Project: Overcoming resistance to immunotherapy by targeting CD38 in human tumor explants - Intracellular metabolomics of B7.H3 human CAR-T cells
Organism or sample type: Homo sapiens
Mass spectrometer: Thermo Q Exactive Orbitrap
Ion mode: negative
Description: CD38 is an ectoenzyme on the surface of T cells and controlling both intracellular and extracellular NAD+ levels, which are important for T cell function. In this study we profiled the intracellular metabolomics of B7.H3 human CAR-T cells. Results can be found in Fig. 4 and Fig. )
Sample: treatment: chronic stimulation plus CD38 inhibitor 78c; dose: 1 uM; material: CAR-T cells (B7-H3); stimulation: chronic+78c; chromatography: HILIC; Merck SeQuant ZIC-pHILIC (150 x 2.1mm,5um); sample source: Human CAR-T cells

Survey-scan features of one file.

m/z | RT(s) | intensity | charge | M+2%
390.981 | 465 | 3.6e5 | - | -
276.072 | 465 | 2.1e5 | - | -
283.057 | 465 | 2.0e5 | - | -
322.058 | 465 | 1.6e5 | - | -
330.046 | 466 | 7.4e5 | - | -
189.004 | 466 | 7.0e5 | - | -
235.045 | 466 | 4.2e5 | - | -
170.997 | 467 | 1.0e6 | - | -
103.999 | 467 | 4.4e5 | - | -
230.066 | 467 | 2.7e5 | - | -
365.072 | 467 | 2.4e5 | - | -
127.040 | 468 | 2.1e5 | - | -
313.004 | 468 | 2.0e5 | - | -
135.945 | 468 | 1.6e5 | - | -
425.057 | 469 | 2.5e5 | - | -
441.978 | 469 | 2.1e5 | - | -
364.001 | 470 | 8.0e5 | - | -
414.981 | 470 | 1.8e5 | - | -
364.052 | 472 | 5.1e5 | - | -
371.986 | 472 | 5.0e5 | - | -
386.073 | 472 | 2.9e5 | - | -
197.009 | 472 | 2.6e5 | - | -
336.898 | 472 | 2.4e5 | 1 | -
213.051 | 472 | 2.3e5 | - | -
382.062 | 473 | 1.1e6 | 1 | -
323.062 | 473 | 1.1e6 | 1 | -
317.051 | 473 | 9.8e5 | 1 | -
469.100 | 473 | 9.7e5 | 1 | -
381.078 | 473 | 9.4e5 | 1 | -
409.025 | 473 | 7.8e5 | 1 | -
257.030 | 473 | 7.0e5 | 1 | -
162.040 | 473 | 5.7e5 | - | -
294.009 | 473 | 5.5e5 | - | -
229.035 | 473 | 4.8e5 | - | -
234.061 | 473 | 3.5e5 | - | -
127.999 | 473 | 3.0e5 | - | -
468.103 | 473 | 3.0e5 | - | -
487.002 | 473 | 2.5e5 | - | -
571.075 | 473 | 2.2e5 | 1 | 63
237.051 | 473 | 2.2e5 | - | -
390.048 | 473 | 2.1e5 | - | -
404.064 | 473 | 2.1e5 | - | -
293.068 | 473 | 2.0e5 | - | -
205.035 | 473 | 1.9e5 | - | -
191.989 | 473 | 1.9e5 | - | -
188.028 | 473 | 1.8e5 | - | -
155.035 | 473 | 1.8e5 | - | -
262.056 | 473 | 1.7e5 | - | -
377.072 | 474 | 4.1e5 | - | -
305.000 | 474 | 2.7e5 | - | -
126.998 | 475 | 2.4e5 | - | -
403.060 | 476 | 1.4e6 | - | -
151.996 | 476 | 1.1e6 | - | -
157.014 | 476 | 2.9e5 | - | -
405.031 | 476 | 2.8e5 | - | -
616.087 | 477 | 3.0e5 | - | -
87.020 | 477 | 2.5e5 | - | -
427.035 | 477 | 1.6e5 | - | -
361.005 | 479 | 5.5e5 | 1 | -
144.030 | 479 | 4.7e5 | - | -
170.985 | 479 | 3.4e5 | - | -
370.099 | 479 | 2.3e5 | - | -
192.039 | 479 | 1.8e5 | - | -
405.067 | 479 | 1.7e5 | - | -
378.085 | 479 | 1.6e5 | - | -
293.051 | 480 | 1.0e6 | - | -
389.073 | 480 | 3.6e5 | - | -
283.029 | 480 | 3.0e5 | - | -
80.965 | 480 | 2.3e5 | - | -
408.028 | 480 | 2.1e5 | - | -
363.020 | 481 | 9.6e5 | - | -
200.104 | 481 | 3.7e5 | - | -
411.068 | 481 | 2.4e5 | - | -
197.958 | 481 | 2.1e5 | - | -
183.077 | 482 | 4.4e5 | - | -
273.025 | 482 | 2.2e5 | - | -
331.047 | 483 | 8.3e5 | - | -
164.056 | 483 | 4.0e5 | - | -
417.010 | 483 | 1.6e5 | - | -
123.056 | 484 | 1.1e6 | - | -
319.067 | 484 | 3.4e5 | - | -
379.068 | 484 | 2.6e5 | - | -
255.062 | 486 | 1.2e6 | 1 | -
386.034 | 486 | 2.5e5 | - | -
242.961 | 486 | 2.2e5 | - | -
154.998 | 487 | 6.9e5 | - | -
194.905 | 487 | 6.7e5 | - | -
218.030 | 487 | 5.1e5 | - | -
171.041 | 487 | 3.8e5 | - | -
272.882 | 487 | 2.8e5 | - | -
204.998 | 487 | 2.0e5 | - | -
116.928 | 487 | 1.8e5 | - | -
163.016 | 487 | 1.7e5 | - | -
350.077 | 488 | 6.1e5 | - | -
335.077 | 489 | 4.1e5 | - | -
422.952 | 489 | 3.7e5 | 1 | -
273.061 | 489 | 1.9e5 | - | -
76.970 | 490 | 1.4e6 | - | -
440.963 | 490 | 7.2e5 | 1 | -
361.057 | 490 | 6.8e5 | - | -
